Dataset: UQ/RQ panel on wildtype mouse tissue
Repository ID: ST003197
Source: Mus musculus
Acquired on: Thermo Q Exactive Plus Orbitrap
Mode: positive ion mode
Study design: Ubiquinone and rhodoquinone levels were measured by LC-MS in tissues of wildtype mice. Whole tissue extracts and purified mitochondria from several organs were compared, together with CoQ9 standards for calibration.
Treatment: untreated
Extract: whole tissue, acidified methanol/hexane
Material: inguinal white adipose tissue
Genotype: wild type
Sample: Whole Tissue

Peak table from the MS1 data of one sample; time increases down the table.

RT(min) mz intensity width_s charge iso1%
8.92 967.720 2.4e4 6 - -
8.92 793.579 2.2e4 7 - -
8.92 601.533 2.1e4 2 - -
8.92 861.626 2.0e4 6 - -
8.92 659.531 1.9e4 2 - -
8.92 845.602 1.8e4 4 - -
8.92 675.506 1.8e4 1 - -
8.92 847.620 1.7e4 1 - -
8.92 761.573 1.6e4 7 - -
8.92 674.499 1.5e4 10 - -
8.93 877.750 2.7e4 2 - -
8.94 928.706 2.5e4 3 - -
8.94 927.691 3.5e4 2 - -
8.94 899.746 3.3e4 2 - -
8.94 813.614 3.2e4 2 - -
8.94 827.613 2.5e4 1 - -
8.94 649.443 2.2e4 1 - -
8.94 677.480 2.0e4 4 - -
8.94 753.512 2.0e4 3 - -
8.94 731.547 1.9e4 2 - -
8.94 605.415 1.8e4 4 - -
8.94 957.710 1.7e4 6 - -
8.94 854.612 1.6e4 3 - -
8.94 831.625 1.6e4 3 - -
8.94 796.651 1.4e4 1 - -
8.94 810.572 1.8e4 8 - -
8.95 727.449 1.9e4 5 - -
8.95 683.431 2.2e4 45 - -
8.95 755.563 2.0e4 1 - -
8.95 963.718 1.9e4 9 - -
8.95 614.483 1.8e4 1 - -
8.95 769.597 1.8e4 2 1 76
8.95 890.667 4.6e4 93 - -
8.95 857.663 4.5e4 105 1 62
8.95 855.639 4.0e4 24 1 78
8.95 951.701 4.0e4 35 - -
8.95 647.472 3.6e4 127 - -
8.95 945.727 3.6e4 2 - -
8.95 673.486 3.3e4 6 - -
8.95 947.691 3.1e4 2 - -
8.95 787.584 3.0e4 26 - -
8.95 837.613 3.0e4 8 - -
8.95 629.479 2.8e4 53 - -
8.95 942.714 2.6e4 4 - -
8.95 819.599 2.6e4 15 - -
8.95 835.587 2.6e4 10 - -
8.95 645.456 2.6e4 5 - -
8.95 632.643 2.3e4 14 - -
8.95 959.710 1.8e4 6 - -
8.95 653.471 1.7e4 14 - -
8.95 800.589 1.6e4 2 - -
8.95 730.573 1.6e4 1 - -
8.95 798.576 1.5e4 2 - -
8.95 925.714 4.7e4 2 - -
8.95 839.670 3.8e4 7 - -
8.95 773.565 3.0e4 28 - -
8.95 953.720 2.9e4 20 - -
8.95 880.662 2.8e4 1 - -
8.95 825.595 2.6e4 5 1 72
8.95 877.757 2.6e4 4 - -
8.95 601.518 2.4e4 4 - -
8.95 859.687 2.3e4 7 1 55
8.95 967.707 2.3e4 2 - -
8.95 800.577 2.3e4 3 - -
8.95 879.740 2.2e4 2 - -
8.95 786.590 2.1e4 2 - -
8.95 965.717 2.1e4 11 - -
8.95 845.613 2.1e4 5 1 58
8.95 675.512 2.0e4 1 - -
8.95 952.718 2.0e4 10 - -
8.95 821.616 1.9e4 3 - -
8.95 713.432 1.9e4 10 - -
8.95 878.749 1.8e4 1 - -
8.95 948.712 1.8e4 2 - -
8.95 729.541 1.5e4 7 - -
8.96 901.668 1.7e4 1 - -
8.96 814.636 1.5e4 2 - -
8.96 810.549 1.7e4 2 - -
8.96 614.490 1.6e4 2 - -
8.96 796.637 1.5e4 4 - -
8.96 677.474 2.3e4 4 - -
8.97 878.742 1.6e4 2 - -
8.97 699.511 1.5e4 9 - -
8.97 813.599 3.2e4 2 - -
8.97 950.687 2.5e4 18 - -
8.97 904.652 2.2e4 1 - -
8.97 861.626 1.9e4 1 - -
8.97 874.801 1.7e4 4 - -
8.97 873.765 1.7e4 1 - -
8.97 822.622 1.5e4 4 - -
8.97 801.595 3.4e4 18 - -
8.97 757.578 2.4e4 3 - -
8.97 797.570 2.3e4 2 - -
8.98 825.581 2.1e4 2 - -
8.98 726.453 2.0e4 21 - -
8.98 755.575 1.9e4 2 - -
8.98 675.508 1.7e4 2 - -
8.98 827.589 1.9e4 1 - -
8.98 795.606 1.8e4 2 - -
8.98 833.600 1.7e4 8 - -
8.98 815.638 1.5e4 2 - -
8.98 861.611 1.7e4 1 - -
8.99 649.451 2.4e4 3 - -
8.99 821.622 1.7e4 2 - -
8.99 730.562 1.7e4 8 - -
8.99 839.675 2.9e4 1 - -
8.99 716.550 1.5e4 11 - -
8.99 813.611 2.5e4 1 - -
8.99 783.599 2.0e4 1 - -
8.99 829.615 1.7e4 4 - -
8.99 948.687 1.6e4 1 - -
9.00 888.753 1.6e4 1 - -
9.00 880.660 2.4e4 2 - -
9.00 758.574 1.9e4 2 - -
9.00 752.517 1.7e4 1 - -
9.00 961.704 1.6e4 4 - -
9.00 880.752 1.7e4 2 - -
9.01 747.538 1.7e4 2 - -
9.01 856.647 2.4e4 3 - -
9.01 783.569 2.1e4 1 - -
9.01 965.716 2.0e4 4 - -
9.01 677.484 2.0e4 1 - -
9.01 842.700 3.1e4 48 - -
9.01 947.682 3.0e4 4 - -
9.01 825.582 2.5e4 3 - -
9.01 930.668 2.4e4 3 - -
9.01 877.757 2.3e4 1 - -
9.01 776.572 1.7e4 4 - -
9.01 849.609 1.5e4 2 - -
9.01 627.464 1.5e4 7 - -
9.02 863.657 4.8e4 43 - -
9.02 799.574 3.7e4 16 - -
9.02 669.421 3.7e4 50 - -
9.02 671.469 3.3e4 24 - -
9.02 861.625 2.9e4 3 1 39
9.02 945.726 2.9e4 5 - -
9.02 928.712 2.4e4 3 - -
9.02 601.518 2.3e4 1 1 56
9.02 638.606 2.2e4 31 - -
9.02 774.579 1.9e4 6 - -
9.02 795.613 1.9e4 2 - -
9.02 605.411 1.6e4 2 - -
9.02 877.627 1.6e4 2 - -
9.02 813.605 3.0e4 3 - -
9.02 821.627 2.0e4 1 - -
9.03 666.640 1.8e4 21 - -
9.03 839.667 4.1e4 2 1 60
9.03 601.533 2.4e4 2 - -
9.03 930.664 1.9e4 3 - -
9.03 954.733 1.9e4 18 - -
9.03 874.806 1.9e4 3 - -
9.03 847.626 1.7e4 6 1 52
9.03 781.594 1.6e4 3 1 61
9.03 877.750 2.8e4 34 1 65
9.03 969.729 2.0e4 16 - -
9.03 760.575 1.9e4 31 - -
9.03 880.753 1.9e4 7 - -
9.03 795.597 1.7e4 2 - -
9.03 796.651 1.5e4 1 - -
9.03 943.719 3.7e4 46 - -
9.03 899.751 3.0e4 2 - -
9.03 963.712 2.0e4 4 - -
9.03 967.715 1.9e4 5 1 58
9.03 802.594 1.8e4 11 - -
9.03 755.568 1.7e4 4 - -
9.03 844.725 1.7e4 2 - -
9.03 725.518 1.6e4 1 - -
9.03 836.596 1.5e4 1 - -
9.03 746.558 1.5e4 2 - -
9.04 872.764 3.2e4 15 1 42
9.04 787.587 2.7e4 3 - -
9.04 671.473 2.5e4 2 - -
9.04 853.612 2.4e4 3 - -
9.04 677.479 2.2e4 4 - -
9.04 732.553 2.0e4 14 - -
9.04 605.415 1.8e4 5 - -
9.04 774.568 1.5e4 2 - -
9.04 693.481 1.5e4 2 - -
9.04 701.529 1.5e4 10 - -
9.04 686.544 1.5e4 29 - -
9.04 723.508 2.1e4 15 - -
9.04 649.444 2.1e4 3 1 54
9.05 813.600 2.6e4 2 - -
9.05 942.721 2.2e4 5 - -
9.05 823.589 2.0e4 3 1 48
9.05 758.574 1.6e4 9 - -
9.05 851.603 1.5e4 3 - -
9.05 904.761 1.9e4 2 - -
9.05 672.522 1.5e4 2 - -
9.05 965.700 1.7e4 1 - -
9.06 665.460 3.4e4 30 - -
9.06 635.458 1.9e4 7 - -
9.06 776.579 1.5e4 4 - -
9.06 659.516 1.5e4 5 - -
9.06 821.615 2.0e4 6 - -
9.06 660.497 1.5e4 29 - -
9.06 731.553 2.1e4 3 - -
9.06 771.602 1.8e4 1 - -
9.07 785.570 3.5e4 5 - -
9.07 947.690 3.0e4 5 - -
9.07 856.655 2.2e4 2 - -
9.07 747.540 1.8e4 3 - -
9.07 833.599 1.5e4 3 1 56
9.07 951.698 3.7e4 6 - -
9.07 671.469 3.0e4 15 - -
9.07 945.702 2.8e4 1 - -
9.07 827.594 2.7e4 2 - -
9.07 928.703 2.7e4 4 - -
9.07 880.659 2.6e4 4 - -
9.07 853.631 2.5e4 5 - -
9.07 952.715 2.4e4 7 - -
9.07 679.479 2.3e4 6 - -
9.07 942.728 2.2e4 2 - -
9.07 788.598 2.2e4 10 1 67
9.07 957.709 2.0e4 21 - -
9.07 713.432 1.9e4 3 - -
9.07 675.505 1.9e4 7 - -
9.07 965.715 1.9e4 6 1 67
9.07 946.723 1.6e4 7 - -
9.07 800.573 1.6e4 4 - -
9.07 961.716 1.5e4 4 - -
9.07 649.444 2.6e4 1 - -
9.07 773.559 2.6e4 3 - -
9.07 631.480 2.6e4 31 - -
9.07 944.718 2.1e4 5 - -
9.07 619.436 2.0e4 1 - -
9.07 614.482 1.5e4 2 - -
9.07 916.692 4.8e4 99 - -
9.07 924.763 4.7e4 20 - -
9.07 840.682 3.0e4 15 - -
9.07 645.446 2.3e4 6 - -
9.07 752.509 1.9e4 12 - -
9.07 845.606 1.7e4 2 - -
9.07 803.595 1.6e4 6 - -
9.07 902.729 1.6e4 2 - -
9.08 811.575 3.4e4 12 - -
9.08 813.611 3.1e4 4 - -
9.08 926.700 3.1e4 16 - -
9.08 610.597 2.9e4 22 - -
9.08 673.489 2.7e4 5 - -
9.08 835.588 2.6e4 2 - -
9.08 825.588 2.6e4 2 - -
9.08 757.580 2.6e4 6 - -
9.08 843.721 2.6e4 7 - -
9.08 880.651 2.4e4 2 - -
9.08 797.569 2.4e4 2 - -
9.08 727.448 2.3e4 2 - -
9.08 819.594 2.2e4 3 - -
9.08 967.709 2.2e4 5 - -
9.08 786.578 2.0e4 2 - -
9.08 817.582 1.7e4 6 1 68
9.08 751.524 1.7e4 3 - -
9.08 838.626 1.6e4 1 - -
9.08 900.686 1.6e4 2 - -
9.08 828.620 1.6e4 3 - -
9.08 877.630 1.5e4 2 - -
9.08 732.545 1.5e4 2 - -
9.08 642.513 1.6e4 16 - -
9.08 681.487 2.9e4 26 - -
9.08 639.416 2.0e4 7 - -
9.09 955.713 1.9e4 5 - -
9.09 767.549 1.8e4 1 - -
9.09 769.596 1.7e4 2 1 76
9.09 829.628 1.6e4 3 - -
9.09 743.533 1.5e4 2 - -
9.09 621.438 2.9e4 14 - -
9.09 800.574 2.0e4 2 - -
9.09 961.698 1.9e4 2 - -
9.09 651.451 1.8e4 23 - -
9.09 626.397 1.7e4 8 - -
9.09 786.590 1.6e4 2 - -
9.09 751.531 1.6e4 7 - -
9.09 693.488 1.5e4 1 - -
9.09 729.539 1.5e4 7 - -
9.09 731.543 1.8e4 1 - -
9.09 955.724 1.5e4 1 - -
9.09 693.477 1.4e4 6 - -
9.10 649.450 2.3e4 1 - -
9.10 648.472 2.2e4 10 - -
9.10 823.586 1.8e4 1 - -
9.10 688.530 2.1e4 32 - -
9.10 702.533 1.6e4 10 - -
9.10 644.499 2.0e4 1 - -
9.10 614.491 1.8e4 11 - -
9.10 713.447 1.5e4 5 - -
9.11 901.701 2.2e4 1 - -
9.11 864.658 2.1e4 3 - -
9.11 880.662 2.0e4 1 - -
9.11 961.706 1.5e4 2 - -
9.11 856.649 2.8e4 7 - -
9.11 785.561 2.6e4 1 - -
9.11 950.685 2.1e4 7 - -
9.11 878.740 2.1e4 3 - -
9.11 827.604 2.0e4 2 - -
9.11 810.552 1.9e4 7 - -
9.11 948.697 1.8e4 2 - -
9.11 769.586 1.7e4 2 - -
9.11 814.638 1.6e4 2 - -
9.11 786.580 1.5e4 2 - -
9.12 727.448 2.1e4 4 - -
9.12 672.522 1.6e4 2 - -
9.12 903.644 3.0e4 1 - -
9.12 783.568 2.0e4 1 - -
9.12 861.629 1.8e4 1 - -
9.12 851.603 1.5e4 3 - -
9.12 837.612 2.3e4 1 - -
9.12 859.673 1.9e4 2 - -
9.12 639.410 1.8e4 1 - -
9.13 610.600 2.3e4 2 - -
9.13 945.718 2.9e4 5 - -
9.13 787.584 2.9e4 9 - -
9.13 773.565 2.8e4 23 - -
9.13 673.489 2.6e4 5 - -
9.13 827.599 2.4e4 4 - -
9.13 904.673 2.4e4 11 - -
9.13 619.440 2.1e4 16 - -
9.13 800.590 2.1e4 4 - -
9.13 759.560 2.0e4 2 - -
9.13 731.551 1.9e4 2 - -
9.13 944.717 1.9e4 1 - -
9.13 802.596 1.7e4 32 1 73
9.13 963.713 1.7e4 2 - -
9.13 874.801 1.6e4 3 - -
9.13 847.629 1.6e4 5 - -
9.13 961.719 1.5e4 2 - -
9.14 901.670 2.2e4 3 - -
9.14 767.540 2.1e4 2 - -
9.14 751.529 1.8e4 4 - -
9.14 747.532 1.7e4 3 - -
9.14 845.618 1.6e4 3 - -
9.14 733.544 1.5e4 4 - -
9.14 825.580 2.3e4 4 - -
9.14 785.573 3.3e4 5 - -
9.14 811.581 3.1e4 3 - -
9.14 872.755 2.6e4 5 - -
9.14 821.617 1.8e4 4 - -
9.14 702.523 1.5e4 1 - -
9.14 737.546 2.4e4 24 - -
9.14 786.592 1.6e4 1 - -
9.15 726.452 1.8e4 3 - -
9.15 899.725 2.6e4 1 - -
9.15 947.676 2.9e4 4 - -
9.15 755.566 1.7e4 8 1 61
9.15 961.708 1.6e4 2 - -
9.15 948.704 1.6e4 1 - -
9.16 814.600 1.6e4 2 - -
9.16 672.539 1.6e4 1 - -
9.16 743.532 1.5e4 2 - -
9.16 835.578 2.1e4 3 - -
9.16 677.479 1.9e4 4 - -
9.16 833.598 1.6e4 3 - -
9.17 811.578 3.0e4 1 - -
9.17 621.434 2.7e4 2 - -
9.17 853.626 2.3e4 1 - -
9.17 629.473 2.2e4 1 - -
9.17 759.571 2.2e4 2 - -
9.17 786.575 1.9e4 1 - -
9.17 788.592 1.9e4 2 - -
9.17 732.552 1.8e4 5 - -
9.17 659.531 1.7e4 4 - -
9.17 800.575 1.6e4 3 - -
9.17 948.690 1.5e4 1 - -
9.17 874.786 1.5e4 2 - -
9.17 925.695 4.6e4 2 - -
9.17 899.744 3.4e4 1 - -
9.17 880.658 2.6e4 4 - -
9.17 679.478 2.4e4 22 - -
9.17 809.567 2.2e4 3 - -
9.17 864.655 2.2e4 1 - -
9.17 829.619 2.0e4 14 - -
9.17 631.484 2.0e4 1 - -
9.17 770.616 1.7e4 1 - -
9.17 851.581 1.6e4 1 - -
9.17 874.804 1.5e4 1 - -
9.17 632.646 1.7e4 4 - -
9.17 614.491 1.7e4 1 - -
9.17 967.710 1.5e4 1 - -
9.17 726.465 1.8e4 2 - -
9.18 879.651 4.4e4 2 - -
9.18 811.572 4.0e4 3 - -
9.18 813.607 3.6e4 13 - -
9.18 947.696 3.4e4 2 - -
9.18 926.708 3.0e4 4 - -
9.18 630.622 3.0e4 5 - -
9.18 953.720 3.0e4 9 - -
9.18 775.572 2.8e4 7 - -
9.18 809.585 2.8e4 3 - -
9.18 930.666 2.7e4 7 - -
9.18 843.721 2.6e4 8 - -
9.18 942.715 2.5e4 8 - -
9.18 888.680 2.5e4 4 - -
9.18 837.598 2.5e4 3 - -
9.18 675.502 2.4e4 9 - -
9.18 864.643 2.4e4 2 - -
9.18 819.597 2.1e4 13 - -
9.18 713.432 2.1e4 4 - -
9.18 788.600 2.1e4 2 - -
9.18 838.615 2.0e4 4 - -
9.18 774.575 2.0e4 9 - -
9.18 632.639 2.0e4 5 - -
